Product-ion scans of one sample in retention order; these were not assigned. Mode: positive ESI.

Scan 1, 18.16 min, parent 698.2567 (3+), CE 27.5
# m/z,I
149.045,10
167.056,22
207.032,3
209.103,7
221.085,15
225.043,56
227.022,5
239.095,100
263.238,3
281.051,3
281.143,19
285.101,12
287.081,3
295.104,31
299.062,40
299.262,3
313.114,13
323.140,3
341.109,7
355.071,4
355.162,6
358.152,5
369.122,23
383.318,8
407.317,3
425.327,13
425.362,4
426.138,3
439.379,3
453.359,3
455.752,3
523.473,3
551.506,8
566.093,3
593.515,5
1954.505,3

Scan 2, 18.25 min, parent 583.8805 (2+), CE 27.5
# m/z,I
84.081,3
87.601,2
89.060,8
89.639,2
90.977,18
95.086,4
96.964,9
97.975,2
102.092,5
104.799,2
107.967,13
111.424,2
123.117,3
127.177,2
131.855,2
133.086,4
142.726,3
158.964,43
164.921,3
175.954,8
177.113,2
216.124,8
226.952,100
238.525,2
243.942,47
284.186,3
313.275,3
360.893,3
388.727,3
391.910,3
587.891,3
591.754,3
798.966,3
833.559,3

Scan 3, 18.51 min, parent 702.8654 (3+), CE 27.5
# m/z,I
158.964,17
175.096,1
177.112,3
226.952,100
294.939,6
362.927,16
430.915,3
499.079,1
1097.680,1
1185.473,1
1203.288,1
1717.534,1

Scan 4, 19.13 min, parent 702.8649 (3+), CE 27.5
# m/z,I
158.965,12
177.113,4
226.952,100
294.939,5
362.927,13
371.164,1
430.915,2
1938.475,1

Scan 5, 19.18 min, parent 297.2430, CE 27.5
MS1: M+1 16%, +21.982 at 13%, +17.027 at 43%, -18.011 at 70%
# m/z,I
57.071,46
67.055,37
69.071,52
71.086,50
79.055,18
81.071,91
83.086,41
85.102,30
88.979,19
89.060,26
90.977,27
93.070,32
95.086,75
96.963,42
97.065,20
97.102,20
99.081,19
107.086,32
109.102,60
121.102,55
123.117,39
133.102,22
135.117,19
137.133,25
149.133,18
151.148,21
155.143,18
161.000,26
161.019,50
170.962,51
233.227,18
243.212,18
251.236,18
261.222,28
279.232,61
297.241,100

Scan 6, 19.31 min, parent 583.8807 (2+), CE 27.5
# m/z,I
87.158,2
89.060,7
90.977,27
95.086,2
96.962,5
96.965,6
102.092,3
107.967,16
120.793,2
122.561,2
123.117,2
124.155,2
129.452,3
133.086,8
135.823,2
158.964,44
172.652,3
175.955,7
177.113,5
202.107,3
205.005,2
216.123,5
226.952,100
241.606,2
243.942,39
274.891,2
283.284,3
295.954,3
297.338,2
311.929,3
313.275,3
433.782,3
468.926,3
650.251,3
774.097,3
1082.594,3

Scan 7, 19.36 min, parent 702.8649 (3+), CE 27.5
# m/z,I
158.964,14
177.112,2
226.952,100
229.145,1
294.939,5
362.927,14
430.915,3

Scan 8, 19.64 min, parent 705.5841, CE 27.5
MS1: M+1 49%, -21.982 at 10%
# m/z,I
90.977,1
96.962,1
96.965,1
158.965,1
184.074,1
217.987,1
357.150,1
391.710,1
453.304,1
705.584,100

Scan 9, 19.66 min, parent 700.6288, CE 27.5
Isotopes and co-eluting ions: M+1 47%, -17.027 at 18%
# m/z,I
55.019,35
57.071,5
71.086,4
73.029,27
85.102,3
89.006,24
91.058,3
96.965,3
105.001,1
107.017,8
115.022,35
115.076,4
131.053,4
133.087,2
143.016,100
161.027,10
167.056,3
179.038,2
203.074,21
221.084,1
225.043,4
227.040,2
239.095,6
241.093,1
285.101,1
295.105,1
299.063,3
301.059,2

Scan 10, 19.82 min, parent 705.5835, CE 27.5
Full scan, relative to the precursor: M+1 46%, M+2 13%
# m/z,I
96.965,1
184.073,1
453.303,1
592.323,1
705.584,100

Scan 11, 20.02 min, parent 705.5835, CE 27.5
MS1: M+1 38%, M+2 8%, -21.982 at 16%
# m/z,I
96.963,5
99.950,2
167.971,2
186.918,2
195.970,2
375.949,2
414.770,2
453.219,2
532.220,2
540.371,2
602.639,2
705.584,100

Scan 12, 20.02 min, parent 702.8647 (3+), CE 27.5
# m/z,I
158.965,10
177.112,3
221.139,1
226.952,100
294.940,8
362.927,14
430.917,2

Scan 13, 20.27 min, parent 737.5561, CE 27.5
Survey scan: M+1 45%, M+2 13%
# m/z,I
81.948,2
81.951,4
90.977,2
96.962,2
96.965,2
109.102,1
111.870,1
122.954,1
158.965,1
173.889,1
199.826,1
226.952,1
251.918,1
338.232,1
378.869,1
384.457,1
384.828,1
390.943,1
404.213,1
451.509,1
544.473,1
737.556,100

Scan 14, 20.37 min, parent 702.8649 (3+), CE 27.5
# m/z,I
158.964,13
177.113,3
226.952,100
294.940,5
362.927,14
371.164,2
430.916,3

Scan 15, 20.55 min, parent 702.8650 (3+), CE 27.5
# m/z,I
158.964,12
177.113,3
226.952,100
294.940,5
362.927,14
371.163,1
430.916,3
2103.304,1

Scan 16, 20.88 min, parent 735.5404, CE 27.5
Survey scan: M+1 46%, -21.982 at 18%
# m/z,I
60.059,1
90.977,3
96.964,8
116.933,1
123.118,2
184.074,5
186.160,1
190.013,1
226.952,2
231.036,2
242.926,2
326.338,2
343.331,1
458.881,2
549.393,1
630.604,2
643.821,2
649.199,2
731.870,2
735.540,100

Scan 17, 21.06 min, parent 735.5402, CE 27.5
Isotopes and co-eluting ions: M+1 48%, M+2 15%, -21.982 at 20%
# m/z,I
55.925,2
83.104,2
90.977,3
96.965,4
119.898,2
145.010,2
184.074,7
226.952,4
252.138,2
376.983,2
388.342,2
426.388,2
434.999,2
735.540,100

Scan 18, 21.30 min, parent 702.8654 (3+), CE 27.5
# m/z,I
158.964,15
177.113,4
226.952,100
294.940,5
362.927,16
371.164,1
430.915,3

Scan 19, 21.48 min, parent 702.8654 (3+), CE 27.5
# m/z,I
158.965,13
177.112,2
226.952,100
294.939,4
362.927,14
362.949,1
430.916,2

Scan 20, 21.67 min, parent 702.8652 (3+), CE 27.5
# m/z,I
158.965,13
177.112,2
226.952,100
294.940,5
362.927,18
430.916,3

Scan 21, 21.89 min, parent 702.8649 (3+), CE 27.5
# m/z,I
158.964,11
177.113,3
226.952,100
294.940,5
362.927,15
371.164,1
430.916,2
1486.667,1

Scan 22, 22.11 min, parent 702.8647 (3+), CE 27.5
# m/z,I
158.964,15
177.112,2
226.952,100
228.949,1
294.939,5
362.927,14
430.916,3

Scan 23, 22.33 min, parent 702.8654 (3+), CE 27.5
# m/z,I
158.964,15
177.113,2
226.952,100
294.939,4
302.304,1
362.927,16
430.915,3

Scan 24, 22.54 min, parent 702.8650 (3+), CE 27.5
# m/z,I
158.964,14
177.112,1
211.133,1
226.952,100
294.940,6
362.927,14
430.917,2

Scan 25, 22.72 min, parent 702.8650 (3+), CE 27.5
# m/z,I
158.964,13
177.113,3
226.952,100
294.939,4
362.927,14
430.916,2

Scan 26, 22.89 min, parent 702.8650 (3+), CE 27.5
# m/z,I
158.964,11
177.113,2
226.952,100
229.144,1
294.940,4
362.927,16
430.915,4

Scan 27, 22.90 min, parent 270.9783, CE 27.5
# m/z,I
57.071,3
69.071,1
71.086,2
81.071,2
83.086,2
93.070,1
95.086,3
96.963,4
97.102,2
109.102,2
123.117,1
125.096,1
133.102,2
135.003,100
147.117,2
159.021,2
161.133,1
165.128,1
213.012,2
229.143,1
253.197,1
254.113,3

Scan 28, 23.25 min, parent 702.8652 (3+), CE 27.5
# m/z,I
158.964,14
177.112,2
226.952,100
294.939,5
362.927,15
371.164,1
430.916,2

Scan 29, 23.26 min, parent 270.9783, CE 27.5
# m/z,I
57.071,2
62.983,1
69.071,1
71.050,2
71.086,1
81.070,4
83.086,2
85.102,1
95.086,4
96.962,2
96.965,3
97.102,2
109.102,3
123.117,1
133.101,1
135.003,100
135.117,1
147.117,1
151.112,1
159.021,1
161.133,1
213.012,2
217.196,2
254.113,3

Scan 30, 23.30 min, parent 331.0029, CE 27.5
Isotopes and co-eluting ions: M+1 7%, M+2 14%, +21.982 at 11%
# m/z,I
62.983,1
71.003,1
71.086,2
80.949,6
85.102,2
90.977,1
94.016,1
96.962,9
96.966,4
98.985,100
100.989,3
104.060,1
116.996,1
134.852,1
135.003,2
141.980,1
159.042,29
174.993,5
176.989,9
214.027,1
221.197,1
274.838,1

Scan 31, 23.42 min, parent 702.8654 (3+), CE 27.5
# m/z,I
158.965,13
177.112,3
226.952,100
294.940,5
362.927,15
430.916,3

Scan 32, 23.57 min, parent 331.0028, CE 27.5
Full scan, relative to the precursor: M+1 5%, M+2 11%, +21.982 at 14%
# m/z,I
60.891,1
80.949,8
85.102,1
95.086,3
96.964,4
98.985,100
116.995,3
140.011,2
141.032,2
159.042,31
161.047,1
174.992,5
176.989,7
178.902,3
222.260,1
237.047,2
296.852,1

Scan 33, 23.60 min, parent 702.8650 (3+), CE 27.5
# m/z,I
158.964,10
177.112,2
226.952,100
294.939,5
362.927,16
371.162,1
430.916,3

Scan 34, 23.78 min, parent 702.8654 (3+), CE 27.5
# m/z,I
158.964,14
177.113,2
226.952,100
294.939,5
362.927,15
371.164,2
430.916,2
1793.863,1

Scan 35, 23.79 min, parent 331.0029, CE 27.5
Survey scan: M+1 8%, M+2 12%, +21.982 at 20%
# m/z,I
80.949,7
96.962,3
98.061,1
98.985,100
100.989,3
116.995,3
135.004,2
159.042,35
164.921,2
174.993,5
176.990,11
178.902,3
237.047,2
328.178,2

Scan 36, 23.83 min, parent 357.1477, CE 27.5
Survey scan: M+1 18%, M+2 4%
# m/z,I
62.936,2
70.077,2
71.086,3
81.070,2
88.979,3
90.977,6
91.058,5
95.086,4
96.965,6
125.943,2
141.893,2
147.065,2
168.090,2
169.881,2
173.079,3
188.234,2
220.935,3
237.255,2
245.080,2
357.148,100

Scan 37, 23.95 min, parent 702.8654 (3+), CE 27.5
# m/z,I
158.964,13
177.113,2
226.952,100
229.145,1
294.940,5
362.927,14
430.916,3
904.761,1

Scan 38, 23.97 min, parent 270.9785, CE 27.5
# m/z,I
57.071,3
67.055,1
69.071,3
71.050,2
71.086,1
81.071,2
83.086,2
90.977,2
95.086,4
96.962,2
96.966,1
97.102,2
109.102,3
111.117,1
123.117,1
133.102,1
135.003,100
147.117,2
159.021,2
213.011,2
217.196,2
254.113,4

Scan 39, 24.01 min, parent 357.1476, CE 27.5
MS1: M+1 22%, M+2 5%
# m/z,I
59.032,2
62.982,2
71.086,2
81.070,4
83.086,2
90.977,5
91.058,3
95.086,2
96.965,6
101.060,4
109.101,2
129.055,3
133.105,2
171.102,2
208.172,2
220.985,2
239.225,2
284.284,2
305.345,2
344.749,2
357.148,100

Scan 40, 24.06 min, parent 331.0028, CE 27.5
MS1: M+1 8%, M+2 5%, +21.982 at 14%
# m/z,I
57.071,2
62.983,1
71.086,2
80.949,6
83.904,1
86.040,1
95.086,2
96.962,2
96.965,2
98.985,100
100.989,2
116.996,1
135.003,2
141.031,2
152.187,1
159.042,31
161.047,1
174.993,4
176.990,7
178.903,2
184.856,1
241.825,1
244.210,1

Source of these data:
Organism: Homo sapiens
MS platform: Thermo Q Exactive Orbitrap
Preparation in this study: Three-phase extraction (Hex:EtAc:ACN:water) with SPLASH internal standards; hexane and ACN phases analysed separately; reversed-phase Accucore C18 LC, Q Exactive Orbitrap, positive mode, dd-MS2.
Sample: extract: acetonitrile phase (polar lipids); clinical group: healthy; material: adipose tissue; extraction phase: ACN; chromatography: Reversed phase; Thermo Accucore C18 (150 x 2.1mm,2.6um)
Data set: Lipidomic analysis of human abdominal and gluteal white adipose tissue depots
